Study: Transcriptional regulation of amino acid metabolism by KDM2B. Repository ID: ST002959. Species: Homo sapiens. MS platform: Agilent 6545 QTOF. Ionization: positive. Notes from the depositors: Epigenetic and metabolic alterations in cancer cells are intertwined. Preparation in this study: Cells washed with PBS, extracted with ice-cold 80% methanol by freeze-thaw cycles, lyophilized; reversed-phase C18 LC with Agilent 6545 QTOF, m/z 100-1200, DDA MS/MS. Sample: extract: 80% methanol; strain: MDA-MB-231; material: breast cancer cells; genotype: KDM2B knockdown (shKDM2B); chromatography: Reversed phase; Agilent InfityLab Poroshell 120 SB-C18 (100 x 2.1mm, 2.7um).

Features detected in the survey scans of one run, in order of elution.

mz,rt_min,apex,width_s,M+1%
194.117,2.21,4.3e5,27,-
89.071,2.21,3.3e5,6,-
205.118,2.21,2.1e5,4,-
185.164,2.23,1.1e6,5,10
305.097,2.23,7.4e5,4,13
208.063,2.23,4.2e5,5,-
132.102,2.23,3.5e5,14,-
241.154,2.23,3.1e5,22,-
155.106,2.23,1.8e5,39,-
407.110,2.25,2.8e5,3,19
290.134,2.25,1.9e5,5,-
383.112,2.26,1.3e6,4,14
269.160,2.27,4.4e5,4,-
226.045,2.27,3.6e5,7,-
221.091,2.27,2.7e5,4,-
220.036,2.28,4.9e5,5,-
342.072,2.28,2.4e5,4,-
453.050,2.28,1.9e5,4,23
163.132,2.28,1.8e5,32,-
282.005,2.29,1.5e6,6,11
121.065,2.29,6.5e5,3,-
266.033,2.29,4.5e5,6,16
463.079,2.29,3.6e5,4,26
227.138,2.29,3.1e5,6,-
262.037,2.29,3.1e5,8,-
327.002,2.29,2.8e5,5,17
109.065,2.29,2.5e5,4,-
417.073,2.29,2.5e5,4,-
598.145,2.29,2.0e5,3,22
280.997,2.29,1.8e5,7,-
203.222,2.29,1.7e5,5,-
477.146,2.30,9.5e5,3,25
318.054,2.30,6.5e5,4,12
313.024,2.30,5.9e5,6,14
462.071,2.30,5.5e5,4,-
189.123,2.30,4.2e5,3,-
107.049,2.30,2.6e5,6,-
271.976,2.30,2.3e5,7,-
352.116,2.31,6.1e5,4,14
247.128,2.31,5.7e5,4,-
775.210,2.31,4.3e5,5,39
360.083,2.31,4.1e5,6,-
199.169,2.31,2.3e5,38,-
313.138,2.33,4.2e5,3,-
90.055,2.34,1.2e6,6,-
177.123,2.35,7.1e5,6,-
154.047,2.35,5.5e5,6,-
259.092,2.35,2.4e5,5,-
238.164,2.36,1.9e5,4,-
246.144,2.36,1.9e5,4,-
190.999,2.38,3.4e5,4,-
123.055,2.40,1.1e6,57,-
133.079,2.40,1.0e6,41,-
136.953,2.40,7.8e5,67,-
84.960,2.40,2.5e5,12,-
161.969,2.40,2.3e5,8,-
515.110,2.40,2.2e5,5,23
124.039,2.41,1.8e5,23,-
154.955,2.41,1.8e5,13,-
90.948,2.43,4.1e5,84,-
233.113,2.43,3.3e5,4,-
148.976,2.43,2.1e5,30,-
109.101,2.43,1.7e5,95,-
128.107,2.44,3.5e5,9,-
87.081,2.44,2.0e5,22,-
322.105,2.47,6.0e5,6,-
120.981,2.47,4.5e5,73,-
131.961,2.47,1.8e5,27,-
108.958,2.47,1.8e5,77,-
159.969,2.48,5.5e5,134,-
167.971,2.48,5.1e5,100,-
219.133,2.48,4.1e5,4,-
258.108,2.48,2.1e5,4,-
247.128,2.49,7.2e5,5,11
260.160,2.49,3.9e5,4,-
180.101,2.50,5.3e5,5,-
237.086,2.50,2.9e5,4,-
323.090,2.50,2.0e5,6,-
176.037,2.51,6.3e5,4,-
311.123,2.53,6.1e5,3,17
220.081,2.53,4.1e5,5,-
260.196,2.54,4.5e5,3,-
147.076,2.55,2.5e5,27,-
278.124,2.55,2.4e5,4,-
232.026,2.56,1.5e6,7,-
263.045,2.56,9.3e5,6,-
115.075,2.56,7.4e5,6,-
363.121,2.56,7.1e5,4,-
285.177,2.56,3.9e5,5,-
448.209,2.56,3.5e5,4,-
447.201,2.56,3.4e5,5,-
578.296,2.56,3.1e5,4,-
353.092,2.56,2.2e5,5,-
216.054,2.57,2.9e5,6,-
234.026,2.57,2.5e5,7,-
347.148,2.57,2.5e5,5,-
314.091,2.57,1.9e5,4,-
388.176,2.57,1.7e5,5,-
136.061,2.58,6.1e5,18,-
362.112,2.58,5.3e5,5,-
192.086,2.58,3.7e5,5,-
317.115,2.58,2.0e5,5,-
432.238,2.58,1.9e5,4,-
277.023,2.59,4.2e5,8,-
85.029,2.59,2.5e5,8,-
294.100,2.59,2.3e5,5,-
161.969,2.61,2.5e5,6,-
297.057,2.61,2.5e5,6,-
371.604,2.61,1.9e5,5,40
129.091,2.62,1.8e5,170,-
178.107,2.65,1.1e6,7,-
233.149,2.65,1.0e6,5,10
223.164,2.66,2.1e5,5,-
149.961,2.67,9.0e5,95,-
102.970,2.67,5.1e5,117,-
151.075,2.67,2.5e5,89,-
177.956,2.69,6.1e5,109,-
364.116,2.69,2.1e5,4,-
435.208,2.70,1.9e5,4,-
125.096,2.71,1.8e5,34,-
162.968,2.72,3.5e5,73,-
95.086,2.72,2.5e5,92,-
263.045,2.73,1.0e6,8,-
362.112,2.73,7.1e5,5,-
277.023,2.73,5.3e5,7,-
402.093,2.73,5.2e5,4,-
216.054,2.73,2.7e5,7,-
347.148,2.73,2.5e5,5,-
432.237,2.73,2.3e5,4,-
339.335,2.73,2.1e5,4,-
363.121,2.74,9.3e5,5,-
447.201,2.74,5.2e5,5,-
448.210,2.74,4.6e5,4,-
578.295,2.74,3.2e5,5,36
285.177,2.74,3.2e5,5,-
353.092,2.74,2.7e5,5,-
317.115,2.74,2.4e5,5,-
157.122,2.74,1.9e5,74,-
213.184,2.74,1.8e5,51,-
185.153,2.76,1.8e5,99,-
177.159,2.76,1.8e5,8,-
191.146,2.77,2.6e5,40,-
223.979,2.79,5.5e5,6,-
234.026,2.79,2.6e5,8,-
323.047,2.79,2.1e5,5,-
107.052,2.80,4.7e5,7,-
362.085,2.81,5.4e5,3,-
210.196,2.81,2.1e5,8,-
304.629,2.82,1.9e5,4,-
288.064,2.85,2.9e5,6,-
306.080,2.86,2.0e5,4,-
199.180,2.86,1.7e5,10,-
152.056,2.87,1.2e6,4,-
191.139,2.87,6.1e5,4,-
552.178,2.88,2.4e5,4,19
666.130,2.88,1.7e5,5,28
559.150,2.89,5.3e5,3,27
369.012,2.89,5.1e5,6,17
135.101,2.89,4.2e5,3,-
307.043,2.89,2.3e5,6,-
400.030,2.91,3.0e5,5,22
313.094,2.91,2.2e5,6,-
261.144,2.92,5.4e5,5,-
289.150,2.94,1.7e5,4,-
445.182,2.94,1.7e5,3,-
160.075,2.95,8.1e5,4,-
177.102,2.95,5.4e5,4,11
249.054,2.96,3.0e5,5,-
237.086,2.96,2.5e5,5,-
330.059,2.99,1.8e5,4,-
203.138,3.00,7.2e5,5,-
235.169,3.00,2.5e5,101,-
221.092,3.02,8.4e5,5,10
276.144,3.02,5.5e5,17,-
119.085,3.02,4.0e5,538,-
191.971,3.03,3.8e5,195,-
337.080,3.03,2.1e5,5,-
194.117,3.05,4.6e5,16,-
193.987,3.05,2.3e5,16,-
169.122,3.05,2.0e5,129,-
178.963,3.06,7.9e5,162,-
162.058,3.07,5.9e5,8,-
362.101,3.07,4.7e5,4,17
209.981,3.08,3.2e5,169,-
194.048,3.12,1.5e6,5,-
199.180,3.14,3.3e5,12,-
189.123,3.15,2.3e5,5,-
104.964,3.16,1.1e6,191,-
262.164,3.16,4.2e5,7,12
152.070,3.16,2.2e5,51,-
247.128,3.16,1.8e5,4,-
294.882,3.16,1.7e5,63,-
101.060,3.18,3.1e5,438,-
84.960,3.18,2.7e5,80,-
187.007,3.21,4.5e5,115,-
184.985,3.21,1.9e5,250,-
269.113,3.22,1.8e5,4,-
188.128,3.23,1.9e5,47,-
198.209,3.28,5.6e5,72,-
144.065,3.28,4.6e5,6,-
